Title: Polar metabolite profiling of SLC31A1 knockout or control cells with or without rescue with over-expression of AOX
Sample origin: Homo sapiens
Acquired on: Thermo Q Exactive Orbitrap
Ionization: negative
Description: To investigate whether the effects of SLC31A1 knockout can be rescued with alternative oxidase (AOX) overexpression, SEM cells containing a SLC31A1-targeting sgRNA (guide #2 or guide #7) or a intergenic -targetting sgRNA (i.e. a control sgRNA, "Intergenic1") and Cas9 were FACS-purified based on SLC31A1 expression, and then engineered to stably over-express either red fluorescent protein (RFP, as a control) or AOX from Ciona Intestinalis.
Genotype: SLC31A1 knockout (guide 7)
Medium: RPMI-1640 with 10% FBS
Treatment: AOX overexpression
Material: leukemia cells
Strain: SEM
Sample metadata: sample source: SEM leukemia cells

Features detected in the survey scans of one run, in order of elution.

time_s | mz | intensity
162 | 211.073 | 1.1e5
162 | 415.008 | 9.7e4
162 | 311.915 | 8.3e4
163 | 101.061 | 4.8e5
163 | 190.055 | 2.9e5
163 | 121.004 | 1.2e5
163 | 163.077 | 7.6e4
165 | 152.971 | 3.2e5
165 | 353.050 | 2.1e5
165 | 84.009 | 1.5e5
165 | 120.995 | 1.1e5
165 | 222.015 | 7.2e4
166 | 100.040 | 9.5e5
166 | 121.030 | 8.5e5
166 | 178.984 | 4.3e5
166 | 148.946 | 1.8e5
166 | 209.003 | 1.5e5
166 | 563.021 | 1.4e5
166 | 192.013 | 1.1e5
166 | 115.004 | 8.7e4
166 | 534.995 | 8.6e4
166 | 86.025 | 7.5e4
166 | 340.033 | 7.1e4
167 | 253.047 | 1.2e5
167 | 399.058 | 9.3e4
168 | 87.009 | 3.7e5
168 | 148.989 | 3.0e5
168 | 149.042 | 1.5e5
168 | 179.046 | 1.4e5
168 | 143.035 | 1.1e5
168 | 163.985 | 1.1e5
168 | 110.025 | 9.1e4
168 | 354.030 | 8.7e4
169 | 113.024 | 5.0e5
169 | 116.035 | 2.2e5
169 | 341.100 | 1.4e5
169 | 194.007 | 1.0e5
169 | 213.041 | 9.5e4
171 | 366.970 | 2.7e5
171 | 123.010 | 1.9e5
171 | 349.009 | 1.6e5
171 | 185.112 | 1.1e5
171 | 442.933 | 9.7e4
171 | 789.554 | 9.1e4
171 | 154.088 | 8.1e4
171 | 287.041 | 7.8e4
172 | 648.986 | 4.3e5
172 | 333.014 | 1.4e6
172 | 424.992 | 1.0e6
172 | 381.003 | 1.0e6
172 | 242.013 | 6.3e5
172 | 490.881 | 4.8e5
172 | 227.021 | 4.6e5
172 | 412.956 | 3.8e5
172 | 148.988 | 3.3e5
172 | 382.973 | 3.1e5
172 | 378.987 | 2.8e5
172 | 209.057 | 2.7e5
172 | 847.008 | 1.6e5
172 | 383.966 | 1.5e5
172 | 321.966 | 1.2e5
172 | 276.987 | 1.1e5
172 | 480.891 | 9.7e4
172 | 156.989 | 9.4e4
172 | 297.153 | 8.3e4
172 | 341.062 | 8.2e4
172 | 420.034 | 7.8e4
172 | 224.002 | 7.6e4
173 | 257.031 | 3.4e5
173 | 454.969 | 2.3e5
174 | 198.041 | 1.3e5
174 | 180.012 | 9.9e4
175 | 290.979 | 2.6e5
175 | 408.981 | 1.5e5
175 | 492.877 | 1.1e5
175 | 886.560 | 9.3e4
175 | 374.246 | 8.5e4
175 | 223.073 | 7.4e4
177 | 319.970 | 1.4e6
177 | 411.964 | 6.6e5
177 | 332.006 | 2.3e5
177 | 364.988 | 2.2e5
177 | 335.017 | 2.0e5
177 | 178.927 | 1.7e5
177 | 382.005 | 1.5e5
177 | 204.981 | 1.4e5
177 | 121.998 | 1.0e5
177 | 400.949 | 8.7e4
177 | 870.592 | 8.0e4
177 | 223.025 | 7.3e4
177 | 90.035 | 7.0e4
178 | 166.999 | 5.2e5
178 | 178.985 | 3.8e5
178 | 193.062 | 2.1e5
178 | 110.025 | 1.0e5
178 | 117.056 | 1.0e5
178 | 145.051 | 1.0e5
178 | 186.114 | 8.7e4
179 | 547.963 | 3.1e5
180 | 381.970 | 1.5e6
180 | 124.991 | 1.4e6
180 | 256.046 | 9.3e5
180 | 167.994 | 5.9e5
180 | 392.987 | 2.5e5
180 | 179.056 | 2.3e5
180 | 130.051 | 1.8e5
180 | 149.042 | 1.7e5
180 | 456.972 | 1.2e5
180 | 120.995 | 1.1e5
180 | 222.015 | 8.1e4
180 | 99.045 | 7.1e4
180 | 672.911 | 7.0e4
180 | 352.971 | 7.0e4
181 | 154.015 | 3.2e5
181 | 88.004 | 1.3e5
181 | 182.010 | 9.4e4
181 | 349.978 | 8.1e4
182 | 462.901 | 1.8e5
183 | 153.989 | 2.0e5
183 | 106.996 | 1.8e5
183 | 137.024 | 1.8e5
183 | 347.035 | 1.4e5
183 | 221.022 | 1.3e5
183 | 186.005 | 1.2e5
183 | 213.041 | 1.2e5
183 | 223.073 | 1.0e5
183 | 257.050 | 1.0e5
183 | 224.986 | 9.3e4
183 | 309.171 | 9.2e4
183 | 141.019 | 8.8e4
183 | 73.030 | 7.0e4
184 | 396.999 | 6.0e5
184 | 366.978 | 4.8e5
184 | 426.705 | 1.6e5
184 | 89.024 | 9.7e5
184 | 135.030 | 9.6e5
184 | 151.964 | 8.0e5
184 | 117.019 | 7.9e5
184 | 169.015 | 4.0e5
184 | 179.000 | 3.6e5
184 | 260.923 | 3.5e5
184 | 71.014 | 3.1e5
184 | 149.000 | 2.9e5
184 | 152.983 | 2.4e5
184 | 886.859 | 2.3e5
184 | 552.935 | 1.6e5
184 | 144.959 | 1.5e5
184 | 196.007 | 7.6e4
186 | 427.168 | 2.3e5
186 | 95.980 | 2.0e5
186 | 151.001 | 1.7e5
186 | 150.998 | 1.4e5
187 | 854.889 | 1.5e6
187 | 274.984 | 8.4e5
187 | 856.886 | 5.5e5
187 | 161.009 | 5.3e5
187 | 120.009 | 4.8e5
187 | 179.000 | 3.1e5
187 | 876.869 | 2.7e5
187 | 426.697 | 2.7e5
187 | 165.992 | 2.5e5
187 | 171.030 | 2.4e5
187 | 295.964 | 2.3e5
187 | 269.031 | 2.2e5
187 | 325.020 | 1.6e5
187 | 261.937 | 1.5e5
187 | 263.955 | 8.7e4
187 | 370.035 | 7.9e4
188 | 426.891 | 6.0e5
188 | 398.003 | 1.1e5
189 | 153.007 | 4.4e5
189 | 184.970 | 3.4e5
189 | 448.921 | 2.2e5
189 | 308.960 | 2.0e5
189 | 113.960 | 1.7e5
189 | 436.047 | 1.5e5
189 | 88.004 | 1.3e5
189 | 404.930 | 1.2e5
189 | 136.041 | 1.1e5
189 | 347.055 | 8.6e4
190 | 114.968 | 4.3e5
190 | 184.952 | 3.4e5
190 | 200.956 | 2.3e5
190 | 98.025 | 2.1e5
190 | 154.993 | 1.9e5
190 | 185.027 | 1.9e5
190 | 149.042 | 1.5e5
192 | 261.959 | 7.7e5
192 | 855.892 | 6.2e5
192 | 85.030 | 2.5e5
192 | 322.981 | 2.3e5
192 | 148.946 | 1.8e5
192 | 211.073 | 1.6e5
192 | 299.041 | 1.6e5
192 | 152.938 | 1.5e5
192 | 194.007 | 1.3e5
192 | 173.018 | 1.0e5
193 | 398.953 | 1.7e5
193 | 170.958 | 9.0e5
193 | 426.962 | 6.5e5
193 | 150.986 | 3.2e5
193 | 151.994 | 3.0e5
193 | 127.976 | 2.4e5
193 | 169.008 | 2.3e5
193 | 230.963 | 2.0e5
193 | 293.952 | 2.0e5
193 | 127.968 | 1.7e5
193 | 333.092 | 1.0e5
194 | 426.999 | 7.1e5
194 | 426.985 | 5.2e5
195 | 94.996 | 6.1e5
195 | 153.988 | 5.5e5
195 | 190.970 | 3.9e5
195 | 133.051 | 3.3e5
196 | 395.036 | 5.1e5
196 | 229.954 | 5.8e5
196 | 80.965 | 4.8e5
196 | 302.967 | 4.1e5
196 | 141.955 | 2.2e5
196 | 426.710 | 2.2e5
196 | 140.971 | 2.1e5
198 | 156.966 | 7.7e5
198 | 152.984 | 7.6e5
198 | 430.930 | 7.5e5
198 | 520.964 | 6.6e5
198 | 426.914 | 6.5e5
198 | 106.736 | 3.3e5
198 | 335.947 | 2.1e5
198 | 620.956 | 1.9e5
199 | 291.957 | 1.5e6
199 | 73.030 | 7.6e5
199 | 152.983 | 6.6e5
199 | 167.989 | 5.2e5
200 | 152.971 | 1.0e6
202 | 618.958 | 1.5e6
202 | 139.964 | 6.8e5
203 | 263.973 | 2.7e5
203 | 128.964 | 1.2e6
203 | 215.988 | 7.2e5
203 | 92.014 | 4.2e5
205 | 257.937 | 7.0e5
205 | 175.982 | 5.5e5
206 | 257.867 | 1.1e6
206 | 87.996 | 8.6e5
208 | 294.961 | 1.5e6
208 | 153.988 | 1.3e6
208 | 197.481 | 1.2e6
208 | 154.967 | 8.0e5
208 | 212.018 | 7.5e5
208 | 416.947 | 5.9e5
209 | 154.995 | 1.4e6
209 | 152.983 | 1.3e6
209 | 310.978 | 7.4e5
209 | 153.007 | 5.9e5
210 | 395.051 | 1.2e6
211 | 173.007 | 8.1e5
211 | 302.966 | 6.5e5
211 | 619.961 | 5.8e5
212 | 302.015 | 4.8e5
212 | 138.980 | 1.5e6
212 | 123.009 | 1.0e6
215 | 277.990 | 1.3e6
215 | 243.989 | 7.9e5
215 | 235.978 | 7.1e5
215 | 234.985 | 1.2e6
215 | 243.985 | 1.1e6
215 | 305.979 | 9.2e5
217 | 293.968 | 1.5e6
217 | 201.002 | 1.3e6
217 | 185.961 | 1.1e6
217 | 87.996 | 1.1e6
217 | 340.954 | 9.1e5
217 | 202.014 | 7.7e5
218 | 197.992 | 1.2e6
218 | 153.946 | 7.9e5
221 | 306.957 | 1.2e6
222 | 307.015 | 1.2e6
222 | 188.984 | 1.2e6
222 | 88.107 | 8.9e5
224 | 303.957 | 6.0e5
225 | 257.864 | 1.5e6
225 | 235.978 | 1.4e6
225 | 234.970 | 1.4e6
225 | 246.985 | 1.1e6
225 | 76.748 | 9.4e5
225 | 139.023 | 9.0e5
225 | 244.008 | 6.0e5
228 | 147.015 | 1.2e6
228 | 78.906 | 1.1e6
230 | 198.014 | 1.1e6
231 | 138.942 | 1.2e6
233 | 286.971 | 1.2e6
233 | 88.106 | 7.5e5
234 | 229.016 | 1.5e6
234 | 161.989 | 6.9e5
236 | 108.004 | 1.5e6
236 | 228.008 | 1.4e6
236 | 257.930 | 1.2e6
237 | 307.129 | 1.2e6
239 | 154.048 | 1.2e6
242 | 167.988 | 1.4e6
242 | 399.968 | 7.5e5
243 | 181.992 | 1.4e6
243 | 201.002 | 1.3e6
245 | 76.748 | 1.0e6
246 | 154.994 | 1.4e6
246 | 197.006 | 1.3e6
246 | 294.961 | 7.6e5
247 | 263.974 | 7.3e5
248 | 310.979 | 1.5e6
248 | 153.947 | 1.3e6
250 | 303.957 | 7.9e5
250 | 307.131 | 1.1e6
250 | 156.996 | 9.7e5
252 | 138.942 | 1.4e6
252 | 78.906 | 1.0e6
253 | 618.958 | 1.1e6
253 | 235.978 | 1.5e6
253 | 108.003 | 1.5e6
256 | 307.129 | 1.4e6
256 | 155.988 | 1.4e6
260 | 303.957 | 8.0e5
261 | 200.983 | 1.2e6
262 | 259.095 | 1.0e6
265 | 228.998 | 1.4e6
266 | 260.013 | 9.8e5
267 | 88.107 | 1.5e6
267 | 306.843 | 1.4e6
268 | 255.233 | 1.0e6
269 | 273.992 | 5.9e5
271 | 302.015 | 1.5e6
271 | 181.992 | 1.5e6
271 | 243.989 | 1.5e6
271 | 78.906 | 1.5e6
273 | 234.985 | 1.2e6
276 | 201.997 | 1.5e6
277 | 78.906 | 1.3e6
278 | 395.065 | 1.3e6
279 | 306.845 | 1.5e6
280 | 138.942 | 1.5e6
281 | 257.921 | 1.1e6
283 | 176.018 | 1.4e6
283 | 154.048 | 1.4e6
286 | 156.001 | 1.5e6
286 | 259.095 | 1.3e6
290 | 150.002 | 1.3e6
292 | 306.843 | 1.4e6
293 | 243.989 | 1.4e6
293 | 234.985 | 1.5e6
295 | 147.030 | 1.5e6
295 | 108.003 | 1.5e6
298 | 78.906 | 1.5e6
298 | 167.988 | 1.0e6
299 | 235.978 | 1.4e6
302 | 399.963 | 6.8e5
302 | 292.965 | 1.4e6
304 | 194.011 | 1.4e6
304 | 258.034 | 1.2e6
305 | 260.013 | 1.0e6
307 | 188.984 | 1.5e6
310 | 167.988 | 1.4e6
312 | 243.989 | 1.3e6
313 | 154.048 | 1.2e6
313 | 78.906 | 9.4e5
314 | 141.985 | 1.5e6
315 | 229.962 | 1.1e6
315 | 270.042 | 1.0e6
315 | 259.949 | 5.1e5
315 | 189.992 | 1.5e6
317 | 170.020 | 1.5e6
318 | 395.914 | 1.2e6
318 | 138.942 | 1.1e6
318 | 228.997 | 6.0e5
320 | 212.018 | 1.4e6
320 | 257.938 | 1.3e6
320 | 235.978 | 1.1e6
320 | 234.985 | 9.6e5
320 | 305.979 | 9.5e5
321 | 215.988 | 1.4e6
321 | 168.046 | 1.3e6
323 | 395.050 | 1.4e6
323 | 255.234 | 7.0e5
324 | 261.061 | 4.4e5
327 | 257.938 | 8.3e5
327 | 399.965 | 3.9e5
327 | 150.002 | 1.1e6
327 | 170.020 | 8.9e5
327 | 176.018 | 7.1e5
327 | 306.844 | 6.2e5
329 | 618.958 | 8.7e5
329 | 201.002 | 7.6e5
329 | 350.987 | 7.5e5
329 | 173.007 | 7.0e5
329 | 156.996 | 6.7e5
330 | 307.004 | 1.4e6
330 | 176.984 | 7.3e5
331 | 394.880 | 9.7e5
332 | 154.994 | 1.3e6
332 | 154.002 | 1.2e6
333 | 202.987 | 1.2e6
